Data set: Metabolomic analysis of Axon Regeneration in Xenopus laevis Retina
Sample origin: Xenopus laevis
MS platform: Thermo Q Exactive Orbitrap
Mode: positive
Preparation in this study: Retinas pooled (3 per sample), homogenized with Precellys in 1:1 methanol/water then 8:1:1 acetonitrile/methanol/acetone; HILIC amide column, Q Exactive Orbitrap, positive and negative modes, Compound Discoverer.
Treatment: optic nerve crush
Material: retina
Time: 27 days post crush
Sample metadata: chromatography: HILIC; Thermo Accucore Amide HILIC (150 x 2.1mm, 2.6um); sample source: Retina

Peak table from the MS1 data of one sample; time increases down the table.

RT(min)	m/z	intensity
14.41	324.150	8.4e5
14.41	353.144	8.0e5
14.41	300.325	6.8e5
14.41	146.117	6.4e5
14.41	167.154	6.2e5
14.41	111.092	5.9e5
14.41	87.092	5.4e5
14.41	337.145	5.1e5
14.41	132.102	4.7e5
14.41	125.107	4.4e5
14.41	217.104	4.4e5
14.41	102.128	4.2e5
14.41	360.361	4.2e5
14.41	277.113	4.1e5
14.41	313.198	3.7e5
14.41	296.294	3.2e5
14.41	87.100	3.2e5
14.41	118.123	3.1e5
14.41	261.130	2.8e5
14.41	371.091	2.8e5
14.41	331.208	2.5e5
14.41	305.156	2.5e5
14.41	115.123	2.4e5
14.41	346.309	2.4e5
14.41	312.289	2.1e5
14.41	203.175	2.1e5
14.41	196.205	2.1e5
14.41	155.144	2.1e5
14.41	279.083	2.1e5
14.41	130.159	2.0e5
14.49	105.042	1.8e6
14.49	83.061	7.5e5
14.49	79.990	3.8e5
14.49	87.092	2.7e5
14.51	298.309	1.2e6
14.51	332.330	1.1e6
14.51	324.150	9.4e5
14.51	304.299	7.5e5
14.51	282.315	7.5e5
14.51	273.166	7.1e5
